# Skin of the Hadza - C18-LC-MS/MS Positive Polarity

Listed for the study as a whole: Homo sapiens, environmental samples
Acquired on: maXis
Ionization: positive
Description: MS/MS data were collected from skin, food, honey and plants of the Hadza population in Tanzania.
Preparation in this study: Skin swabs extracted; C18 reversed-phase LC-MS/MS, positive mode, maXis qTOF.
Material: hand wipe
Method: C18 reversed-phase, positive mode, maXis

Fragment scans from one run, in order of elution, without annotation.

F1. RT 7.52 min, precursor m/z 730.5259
(89.059; 1000)
(195.009; 700)
(196.080; 729)
(224.101; 929)
(254.138; 686)
(339.087; 658)
(365.271; 686)
(391.751; 615)
(402.328; 672)
(627.658; 900)
(657.283; 615)
(706.181; 700)
(727.462; 700)
(728.373; 629)

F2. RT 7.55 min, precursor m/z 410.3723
(169.200; 847)
(173.015; 708)
(177.110; 791)
(181.158; 861)
(199.126; 778)
(237.079; 736)
(334.315; 902)
(352.201; 833)
(353.284; 736)
(368.287; 944)
(376.318; 1000)
(389.170; 708)
(391.311; 708)
(392.243; 736)

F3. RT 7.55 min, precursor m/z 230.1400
(103.072; 350)
(168.066; 455)
(172.080; 390)
(172.098; 366)
(184.167; 293)
(189.116; 350)
(195.132; 423)
(211.145; 423)
(212.128; 276)
(221.185; 138)
(230.141; 1000)

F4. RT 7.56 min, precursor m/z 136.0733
(110.072; 233)
(117.975; 155)
(136.073; 1000)

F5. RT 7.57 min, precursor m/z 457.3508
(130.933; 466)
(176.117; 373)
(179.953; 576)
(184.891; 339)
(221.173; 339)
(287.159; 347)
(296.183; 466)
(329.134; 365)
(364.348; 441)
(369.249; 390)
(387.251; 398)
(410.376; 415)
(443.158; 534)
(457.350; 1000)

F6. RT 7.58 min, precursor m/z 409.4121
(80.950; 356)
(97.064; 322)
(177.095; 267)
(186.118; 322)
(195.124; 614)
(227.180; 297)
(268.119; 327)
(348.135; 287)
(355.192; 282)
(376.317; 713)
(390.324; 272)
(391.347; 297)
(407.261; 505)
(409.413; 1000)

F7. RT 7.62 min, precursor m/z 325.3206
(97.098; 430)
(125.134; 336)
(136.961; 367)
(178.891; 312)
(201.157; 312)
(209.948; 320)
(213.155; 352)
(215.889; 508)
(223.079; 312)
(227.234; 344)
(239.098; 328)
(282.077; 562)
(285.279; 328)
(325.323; 1000)

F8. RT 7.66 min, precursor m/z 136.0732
(116.963; 178)
(136.073; 1000)

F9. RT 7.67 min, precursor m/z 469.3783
(133.025; 433)
(154.068; 299)
(172.098; 274)
(175.114; 329)
(253.022; 274)
(258.941; 445)
(291.094; 329)
(343.226; 329)
(351.199; 402)
(380.369; 293)
(419.999; 281)
(421.340; 299)
(463.349; 439)
(469.372; 1000)

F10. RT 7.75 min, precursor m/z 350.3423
(95.087; 122)
(109.101; 152)
(137.138; 115)
(141.146; 124)
(175.145; 143)
(184.071; 110)
(193.232; 180)
(196.217; 122)
(229.106; 112)
(277.854; 112)
(279.187; 164)
(299.248; 105)
(308.326; 110)
(350.344; 1000)

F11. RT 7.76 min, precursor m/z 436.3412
(143.118; 216)
(153.127; 279)
(195.022; 255)
(197.154; 206)
(212.190; 216)
(234.939; 260)
(252.122; 240)
(295.709; 206)
(366.288; 211)
(369.167; 240)
(389.321; 235)
(406.337; 373)
(407.342; 225)
(436.342; 1000)

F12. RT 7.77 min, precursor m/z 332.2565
(124.084; 390)
(149.061; 907)
(150.060; 432)
(176.094; 390)
(189.120; 347)
(193.000; 432)
(236.964; 390)
(238.110; 390)
(242.842; 381)
(255.982; 305)
(286.258; 365)
(287.256; 339)
(301.160; 263)
(332.254; 1000)

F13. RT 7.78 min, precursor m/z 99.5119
(79.001; 600)
(97.008; 1000)

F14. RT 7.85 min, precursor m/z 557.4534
(114.089; 404)
(232.071; 419)
(269.014; 382)
(276.001; 463)
(299.085; 427)
(301.210; 1000)
(302.217; 551)
(355.086; 427)
(371.117; 750)
(372.109; 566)
(497.278; 669)
(498.306; 397)
(551.416; 412)
(555.307; 419)

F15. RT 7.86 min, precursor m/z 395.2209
(154.020; 648)
(181.172; 537)
(189.008; 583)
(215.044; 546)
(224.088; 509)
(237.123; 509)
(238.150; 639)
(295.197; 565)
(313.171; 658)
(349.195; 528)
(350.343; 1000)
(367.201; 658)
(369.209; 583)
(378.336; 491)

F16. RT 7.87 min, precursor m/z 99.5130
(74.936; 478)
(76.934; 456)
(88.002; 456)
(97.006; 1000)

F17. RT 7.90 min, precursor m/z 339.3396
(107.972; 199)
(109.100; 199)
(111.083; 161)
(114.091; 164)
(121.097; 161)
(143.118; 158)
(219.207; 161)
(223.151; 161)
(295.317; 252)
(303.309; 226)
(321.313; 199)
(337.236; 161)
(337.327; 490)
(339.344; 1000)

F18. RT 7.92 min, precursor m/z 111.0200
(89.001; 941)
(97.005; 721)
(99.881; 279)
(100.014; 603)
(100.037; 632)
(106.017; 1000)
(109.020; 735)
(111.022; 985)

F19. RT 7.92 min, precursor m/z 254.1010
(123.114; 321)
(139.990; 295)
(171.977; 258)
(172.098; 700)
(173.108; 279)
(182.156; 316)
(192.066; 263)
(201.139; 284)
(212.150; 232)
(214.118; 279)
(225.119; 237)
(231.140; 290)
(233.148; 274)
(254.101; 1000)

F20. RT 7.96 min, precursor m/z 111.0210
(88.005; 533)
(98.961; 1000)
(100.011; 948)
(100.095; 273)
(101.011; 962)
(109.018; 701)

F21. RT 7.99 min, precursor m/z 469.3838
(141.095; 283)
(155.053; 289)
(175.958; 340)
(183.051; 302)
(184.882; 314)
(218.087; 296)
(265.035; 283)
(287.176; 396)
(299.962; 308)
(343.137; 289)
(383.072; 289)
(405.886; 415)
(454.328; 327)
(469.385; 1000)

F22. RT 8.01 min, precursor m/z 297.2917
(96.983; 339)
(175.102; 354)
(182.887; 331)
(185.120; 606)
(197.169; 354)
(233.899; 386)
(239.240; 567)
(254.154; 425)
(257.250; 496)
(275.266; 354)
(276.250; 307)
(283.166; 488)
(295.281; 331)
(297.293; 1000)

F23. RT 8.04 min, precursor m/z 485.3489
(80.951; 213)
(131.084; 204)
(136.070; 221)
(155.059; 294)
(187.027; 187)
(203.144; 251)
(213.061; 230)
(226.946; 196)
(327.106; 208)
(338.345; 179)
(342.769; 192)
(346.790; 230)
(439.338; 217)
(485.351; 1000)

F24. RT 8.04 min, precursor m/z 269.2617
(97.097; 261)
(129.084; 237)
(132.987; 156)
(133.980; 187)
(158.094; 179)
(172.096; 198)
(183.049; 160)
(186.114; 580)
(189.998; 171)
(191.997; 152)
(208.018; 195)
(226.252; 202)
(227.066; 198)
(269.262; 1000)

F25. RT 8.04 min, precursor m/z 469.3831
(128.953; 209)
(133.980; 222)
(136.075; 191)
(162.913; 239)
(198.072; 322)
(207.245; 270)
(265.152; 265)
(268.201; 200)
(364.136; 309)
(381.207; 196)
(405.318; 183)
(425.813; 230)
(466.474; 200)
(469.380; 1000)

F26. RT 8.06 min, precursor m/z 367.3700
(98.107; 983)
(141.164; 1000)
(172.098; 754)
(213.197; 852)
(224.238; 852)
(225.239; 803)
(231.210; 869)
(252.885; 836)
(254.112; 836)
(298.824; 950)
(321.268; 852)
(322.355; 787)
(365.146; 918)
(365.343; 705)

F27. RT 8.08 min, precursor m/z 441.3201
(179.044; 236)
(184.900; 746)
(194.987; 315)
(224.884; 242)
(242.853; 230)
(254.097; 236)
(309.010; 249)
(311.177; 242)
(336.285; 315)
(339.340; 267)
(382.306; 358)
(410.379; 515)
(439.229; 260)
(441.320; 1000)

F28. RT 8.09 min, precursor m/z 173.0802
(87.045; 904)
(88.074; 1000)
(130.039; 923)
(153.988; 769)
(173.077; 846)

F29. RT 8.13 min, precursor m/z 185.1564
(115.961; 219)
(119.976; 244)
(126.059; 161)
(127.120; 224)
(127.975; 249)
(132.969; 327)
(138.100; 219)
(143.083; 166)
(143.960; 234)
(161.972; 200)
(162.975; 210)
(168.078; 229)
(179.976; 268)
(185.156; 1000)

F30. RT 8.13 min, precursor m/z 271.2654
(85.105; 570)
(99.121; 559)
(101.101; 419)
(117.090; 473)
(125.021; 462)
(131.107; 333)
(142.065; 559)
(146.194; 54)
(183.051; 441)
(189.041; 204)
(210.050; 129)
(227.270; 602)
(229.899; 484)
(271.268; 1000)

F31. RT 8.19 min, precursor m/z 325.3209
(98.106; 194)
(122.095; 168)
(137.130; 147)
(155.065; 179)
(162.906; 183)
(221.231; 147)
(240.072; 186)
(251.911; 240)
(261.901; 154)
(289.257; 215)
(309.289; 326)
(323.094; 240)
(323.307; 194)
(325.323; 1000)

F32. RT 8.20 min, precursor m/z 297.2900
(124.047; 321)
(162.042; 327)
(184.890; 346)
(208.095; 404)
(224.079; 346)
(226.137; 378)
(239.236; 333)
(251.911; 263)
(253.235; 295)
(257.245; 820)
(267.318; 269)
(278.226; 308)
(295.280; 327)
(297.294; 1000)

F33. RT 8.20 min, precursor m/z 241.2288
(75.055; 611)
(82.946; 733)
(90.974; 544)
(121.124; 467)
(127.151; 478)
(156.990; 567)
(168.106; 533)
(170.053; 344)
(178.958; 700)
(183.961; 522)
(186.068; 511)
(199.243; 556)
(223.134; 456)
(241.225; 1000)

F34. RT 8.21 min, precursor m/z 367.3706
(111.116; 291)
(141.107; 313)
(172.097; 531)
(180.149; 279)
(183.153; 330)
(198.189; 318)
(199.179; 425)
(249.239; 324)
(256.253; 318)
(267.237; 380)
(359.774; 296)
(365.142; 324)
(365.351; 525)
(367.371; 1000)

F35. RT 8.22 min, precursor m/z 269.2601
(84.974; 35)
(123.119; 503)
(126.967; 231)
(132.989; 252)
(142.062; 294)
(186.116; 706)
(188.115; 350)
(206.998; 322)
(211.152; 503)
(226.251; 266)
(227.167; 231)
(228.061; 343)
(269.260; 1000)

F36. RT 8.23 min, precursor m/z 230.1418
(98.104; 533)
(108.042; 562)
(148.087; 419)
(165.963; 409)
(172.107; 628)
(177.120; 562)
(189.063; 609)
(190.130; 457)
(191.110; 486)
(211.117; 495)
(230.144; 1000)

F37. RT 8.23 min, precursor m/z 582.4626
(97.100; 333)
(133.084; 354)
(139.144; 267)
(178.111; 400)
(232.102; 297)
(239.150; 272)
(315.298; 287)
(323.973; 297)
(337.112; 277)
(402.228; 272)
(418.336; 513)
(566.495; 308)
(580.913; 400)
(582.465; 1000)

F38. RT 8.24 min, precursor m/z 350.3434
(85.099; 159)
(96.092; 129)
(97.102; 203)
(157.134; 180)
(189.013; 139)
(210.113; 139)
(210.220; 139)
(232.020; 123)
(237.108; 139)
(267.249; 118)
(308.342; 136)
(321.315; 206)
(333.324; 144)
(350.344; 1000)

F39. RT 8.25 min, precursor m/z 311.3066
(124.073; 436)
(167.107; 400)
(176.089; 400)
(184.190; 482)
(184.890; 446)
(187.176; 436)
(190.976; 473)
(195.003; 446)
(225.142; 427)
(253.225; 527)
(267.292; 536)
(271.270; 555)
(293.264; 446)
(311.311; 1000)

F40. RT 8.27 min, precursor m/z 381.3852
(112.108; 448)
(208.206; 552)
(211.183; 440)
(212.205; 491)
(224.195; 483)
(251.226; 500)
(266.272; 595)
(267.041; 440)
(321.312; 422)
(336.362; 896)
(338.345; 785)
(338.377; 569)
(371.758; 448)
(381.386; 1000)

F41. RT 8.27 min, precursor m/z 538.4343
(85.100; 564)
(89.057; 461)
(133.085; 453)
(162.911; 419)
(233.111; 487)
(242.849; 427)
(311.134; 453)
(339.012; 427)
(396.106; 581)
(412.286; 581)
(421.268; 487)
(454.652; 461)
(522.236; 461)
(538.431; 1000)

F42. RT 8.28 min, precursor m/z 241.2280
(111.118; 333)
(117.974; 267)
(125.132; 285)
(127.145; 230)
(130.104; 182)
(141.168; 267)
(158.080; 127)
(173.102; 345)
(178.931; 249)
(225.895; 279)
(241.227; 1000)

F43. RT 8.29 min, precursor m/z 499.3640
(219.174; 119)
(253.988; 137)
(257.249; 140)
(297.254; 148)
(302.943; 122)
(318.989; 155)
(360.852; 122)
(385.242; 135)
(388.327; 142)
(429.288; 135)
(439.106; 150)
(458.160; 135)
(497.399; 127)
(499.362; 1000)

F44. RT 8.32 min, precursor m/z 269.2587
(82.023; 312)
(101.058; 344)
(172.096; 320)
(186.111; 312)
(186.148; 221)
(188.112; 410)
(210.958; 336)
(226.879; 41)
(228.108; 320)
(243.149; 287)
(269.258; 1000)

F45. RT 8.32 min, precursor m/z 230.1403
(90.976; 402)
(125.849; 118)
(135.088; 422)
(148.084; 431)
(149.090; 510)
(168.005; 579)
(184.171; 735)
(184.878; 274)
(187.984; 314)
(189.115; 353)
(190.907; 363)
(214.138; 667)
(230.140; 1000)

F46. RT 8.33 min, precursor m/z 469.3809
(136.074; 366)
(174.089; 514)
(179.999; 444)
(190.909; 465)
(191.060; 415)
(200.051; 324)
(229.133; 415)
(337.118; 387)
(354.171; 359)
(367.343; 408)
(428.274; 310)
(455.347; 366)
(467.286; 669)
(467.372; 1000)

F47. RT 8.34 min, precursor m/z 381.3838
(96.078; 422)
(97.104; 444)
(120.992; 400)
(121.101; 430)
(123.116; 437)
(125.136; 444)
(154.128; 422)
(212.181; 467)
(225.231; 444)
(279.277; 444)
(338.337; 615)
(346.876; 467)
(379.373; 437)
(381.382; 1000)

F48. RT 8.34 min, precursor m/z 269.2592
(101.060; 191)
(136.065; 149)
(176.979; 240)
(186.111; 202)
(194.076; 225)
(211.177; 240)
(212.114; 218)
(226.854; 214)
(227.145; 156)
(232.216; 187)
(247.152; 221)
(253.111; 252)
(267.184; 252)
(269.256; 1000)

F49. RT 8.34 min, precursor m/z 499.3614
(83.026; 293)
(118.971; 249)
(188.953; 331)
(194.076; 271)
(195.041; 298)
(222.148; 326)
(271.275; 232)
(360.323; 271)
(368.796; 326)
(430.936; 238)
(452.365; 249)
(456.370; 238)
(457.233; 331)
(499.364; 1000)

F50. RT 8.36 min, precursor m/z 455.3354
(114.093; 183)
(161.031; 124)
(202.109; 107)
(245.127; 120)
(295.942; 120)
(317.212; 120)
(367.762; 200)
(395.243; 146)
(412.297; 122)
(413.272; 122)
(414.201; 102)
(438.360; 105)
(447.069; 107)
(455.338; 1000)

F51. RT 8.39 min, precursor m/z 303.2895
(89.061; 480)
(111.114; 417)
(162.908; 425)
(205.190; 449)
(213.126; 346)
(227.034; 291)
(235.143; 283)
(263.178; 236)
(277.167; 307)
(281.901; 346)
(285.275; 1000)
(286.283; 417)
(287.156; 354)
(303.285; 638)

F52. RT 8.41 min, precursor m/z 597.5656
(80.948; 170)
(103.040; 124)
(133.089; 122)
(223.100; 119)
(223.147; 117)
(286.836; 138)
(313.835; 135)
(329.260; 145)
(350.264; 133)
(353.154; 124)
(369.173; 122)
(556.369; 131)
(585.814; 119)
(597.562; 1000)

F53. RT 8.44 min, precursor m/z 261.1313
(107.081; 84)
(150.904; 154)
(158.966; 122)
(175.111; 114)
(176.160; 14)
(184.100; 143)
(203.127; 108)
(204.072; 149)
(219.103; 122)
(220.866; 127)
(221.135; 124)
(245.164; 62)
(261.131; 1000)

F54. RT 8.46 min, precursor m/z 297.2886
(111.114; 297)
(137.064; 491)
(164.128; 466)
(165.029; 271)
(167.189; 322)
(182.891; 373)
(231.096; 313)
(237.113; 365)
(239.085; 313)
(241.011; 339)
(252.876; 373)
(255.113; 322)
(257.240; 347)
(297.288; 1000)

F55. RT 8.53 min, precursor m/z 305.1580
(107.067; 209)
(113.063; 142)
(136.072; 169)
(193.058; 142)
(193.082; 131)
(199.163; 195)
(219.117; 128)
(225.100; 172)
(262.112; 119)
(263.178; 128)
(263.885; 128)
(269.137; 177)
(303.133; 128)
(305.157; 1000)

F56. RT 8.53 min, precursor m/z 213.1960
(107.085; 699)
(119.058; 507)
(125.074; 740)
(130.083; 918)
(137.094; 1000)
(153.031; 672)
(154.965; 288)
(170.078; 685)
(171.195; 877)
(196.119; 480)
(198.107; 411)

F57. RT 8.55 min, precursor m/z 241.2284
(123.111; 379)
(124.122; 421)
(176.041; 305)
(183.047; 642)
(199.969; 137)
(241.228; 1000)

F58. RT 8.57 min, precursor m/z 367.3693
(129.106; 385)
(141.028; 541)
(162.069; 459)
(180.057; 443)
(184.893; 402)
(259.239; 484)
(284.819; 574)
(301.211; 402)
(304.366; 410)
(320.332; 475)
(330.712; 402)
(338.173; 517)
(350.369; 475)
(367.373; 1000)

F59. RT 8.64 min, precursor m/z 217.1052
(80.946; 169)
(90.978; 240)
(135.095; 252)
(158.055; 211)
(177.124; 186)
(217.104; 1000)

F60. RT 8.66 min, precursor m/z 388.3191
(95.085; 51)
(113.135; 35)
(149.023; 62)
(167.007; 36)
(167.036; 43)
(204.161; 40)
(218.874; 36)
(222.177; 34)
(276.152; 35)
(312.815; 34)
(342.314; 118)
(344.322; 34)
(377.749; 32)
(388.319; 1000)

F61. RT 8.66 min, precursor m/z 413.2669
(136.069; 636)
(155.052; 844)
(189.018; 740)
(189.128; 1000)
(235.204; 740)
(268.117; 597)
(271.972; 779)
(303.303; 597)
(367.358; 649)
(371.155; 688)
(371.240; 649)
(372.186; 623)
(410.368; 805)
(411.343; 857)

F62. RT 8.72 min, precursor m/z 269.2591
(87.050; 460)
(97.098; 276)
(101.056; 245)
(132.989; 251)
(135.014; 356)
(185.157; 209)
(186.113; 294)
(197.115; 294)
(211.134; 233)
(225.034; 362)
(226.154; 393)
(252.873; 233)
(253.183; 288)
(269.255; 1000)

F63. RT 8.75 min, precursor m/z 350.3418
(83.084; 84)
(98.099; 143)
(164.149; 81)
(165.167; 93)
(196.167; 76)
(199.180; 84)
(211.241; 84)
(216.928; 85)
(256.920; 90)
(258.120; 88)
(284.937; 85)
(303.313; 85)
(321.311; 214)
(350.342; 1000)

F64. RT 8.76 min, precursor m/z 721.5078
(212.077; 317)
(249.128; 339)
(253.098; 272)
(327.076; 439)
(328.071; 300)
(357.145; 367)
(371.232; 350)
(469.373; 272)
(596.323; 289)
(607.393; 306)
(663.452; 272)
(664.450; 539)
(719.484; 572)
(721.504; 1000)

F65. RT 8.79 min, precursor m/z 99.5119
(97.010; 591)
(97.510; 712)
(99.509; 1000)

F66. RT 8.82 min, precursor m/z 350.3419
(97.096; 56)
(109.113; 77)
(111.112; 56)
(132.991; 59)
(154.911; 56)
(178.097; 51)
(196.167; 62)
(223.106; 58)
(235.207; 74)
(304.793; 57)
(308.333; 86)
(321.314; 88)
(321.361; 64)
(350.342; 1000)

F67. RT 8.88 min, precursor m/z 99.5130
(97.008; 1000)

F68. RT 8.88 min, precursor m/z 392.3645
(114.093; 217)
(149.022; 375)
(152.042; 198)
(196.175; 229)
(210.228; 195)
(218.042; 232)
(262.834; 251)
(292.253; 217)
(337.107; 229)
(350.364; 273)
(351.367; 221)
(376.344; 307)
(377.319; 232)
(392.366; 1000)

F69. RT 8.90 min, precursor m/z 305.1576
(113.058; 201)
(138.899; 172)
(176.081; 125)
(200.859; 39)
(216.901; 125)
(219.177; 262)
(220.069; 176)
(262.247; 140)
(266.748; 122)
(276.248; 125)
(289.137; 165)
(303.137; 179)
(305.159; 1000)

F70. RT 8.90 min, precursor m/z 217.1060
(80.950; 289)
(90.976; 145)
(107.978; 14)
(125.058; 136)
(132.984; 156)
(148.939; 98)
(150.933; 133)
(151.941; 159)
(158.971; 84)
(176.107; 199)
(176.130; 159)
(186.094; 98)
(217.105; 1000)

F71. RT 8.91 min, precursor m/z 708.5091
(196.081; 776)
(294.101; 602)
(320.302; 582)
(378.813; 582)
(439.197; 592)
(468.292; 531)
(474.920; 1000)
(495.264; 796)
(495.383; 582)
(551.320; 633)
(607.322; 592)
(608.386; 724)
(664.274; 827)
(701.463; 612)

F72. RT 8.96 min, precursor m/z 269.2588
(134.137; 173)
(142.067; 244)
(168.093; 150)
(172.097; 192)
(174.977; 241)
(186.110; 286)
(197.176; 180)
(205.102; 139)
(225.193; 158)
(226.256; 173)
(252.112; 180)
(253.212; 158)
(254.149; 177)
(269.260; 1000)

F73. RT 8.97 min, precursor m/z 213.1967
(119.060; 457)
(128.087; 535)
(130.093; 349)
(143.866; 39)
(170.104; 380)
(171.976; 473)
(172.070; 349)
(213.196; 1000)

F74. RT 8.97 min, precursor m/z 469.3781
(90.064; 779)
(132.986; 818)
(184.886; 714)
(203.871; 597)
(241.107; 1000)
(268.964; 649)
(312.239; 805)
(383.210; 610)
(399.321; 662)
(400.804; 857)
(406.320; 701)
(466.328; 805)
(467.529; 831)
(467.818; 701)

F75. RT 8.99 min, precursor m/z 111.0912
(97.010; 469)
(100.011; 477)
(111.091; 1000)

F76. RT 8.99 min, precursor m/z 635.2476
(225.011; 397)
(240.043; 471)
(242.006; 504)
(274.895; 463)
(293.113; 430)
(301.332; 388)
(338.327; 446)
(380.812; 438)
(382.848; 430)
(478.745; 397)
(499.778; 405)
(633.422; 620)
(633.633; 537)
(635.243; 1000)

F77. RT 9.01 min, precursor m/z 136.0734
(116.973; 226)
(117.958; 91)
(133.976; 170)
(136.077; 1000)

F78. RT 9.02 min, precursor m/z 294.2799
(90.976; 305)
(158.966; 584)
(165.932; 253)
(210.101; 242)
(221.062; 268)
(226.949; 411)
(252.219; 237)
(252.264; 268)
(253.275; 263)
(258.149; 274)
(265.266; 311)
(266.093; 237)
(277.247; 247)
(294.279; 1000)

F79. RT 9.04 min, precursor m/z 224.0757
(90.976; 207)
(100.115; 183)
(121.077; 262)
(122.090; 281)
(124.080; 463)
(131.088; 140)
(152.039; 335)
(163.114; 244)
(167.112; 268)
(178.134; 274)
(200.966; 85)
(224.074; 1000)

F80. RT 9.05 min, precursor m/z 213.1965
(85.106; 24)
(106.069; 197)
(119.944; 221)
(153.063; 212)
(170.104; 308)
(170.192; 173)
(174.100; 216)
(195.124; 183)
(205.190; 24)
(213.198; 1000)

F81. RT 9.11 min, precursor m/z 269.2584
(123.052; 211)
(132.989; 337)
(135.007; 296)
(172.104; 146)
(200.961; 231)
(212.074; 161)
(225.240; 241)
(226.145; 271)
(226.250; 231)
(241.107; 296)
(252.128; 131)
(267.226; 126)
(269.259; 1000)

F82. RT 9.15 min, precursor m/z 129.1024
(95.089; 54)
(129.103; 1000)

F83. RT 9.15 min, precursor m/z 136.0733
(96.080; 449)
(119.860; 36)
(136.074; 1000)

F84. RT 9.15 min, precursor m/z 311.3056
(89.061; 201)
(107.968; 149)
(167.048; 149)
(176.937; 152)
(200.093; 132)
(211.119; 152)
(239.151; 178)
(243.850; 188)
(244.848; 182)
(294.289; 172)
(295.139; 152)
(309.130; 175)
(309.291; 135)
(311.306; 1000)

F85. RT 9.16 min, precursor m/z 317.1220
(80.946; 281)
(107.961; 254)
(124.084; 206)
(129.070; 228)
(150.931; 243)
(173.070; 275)
(185.073; 317)
(186.037; 206)
(200.983; 212)
(208.918; 328)
(227.127; 222)
(247.133; 228)
(315.345; 228)
(317.121; 1000)

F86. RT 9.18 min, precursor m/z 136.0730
(117.965; 293)
(136.075; 1000)

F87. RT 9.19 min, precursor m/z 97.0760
(97.075; 1000)

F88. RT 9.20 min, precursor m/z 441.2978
(96.107; 247)
(96.928; 177)
(142.121; 219)
(171.008; 233)
(175.986; 194)
(201.090; 180)
(255.104; 212)
(306.915; 180)
(350.343; 184)
(373.161; 198)
(393.354; 269)
(439.260; 198)
(439.379; 350)
(441.304; 1000)

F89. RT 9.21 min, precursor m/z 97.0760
(97.076; 1000)

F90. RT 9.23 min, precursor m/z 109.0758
(96.673; 279)
(102.241; 325)
(109.078; 1000)

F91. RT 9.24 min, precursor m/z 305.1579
(143.864; 118)
(158.961; 147)
(165.118; 77)
(172.096; 106)
(176.041; 102)
(218.921; 108)
(219.035; 91)
(219.174; 85)
(246.009; 89)
(247.161; 100)
(267.012; 91)
(284.032; 100)
(303.140; 193)
(305.159; 1000)
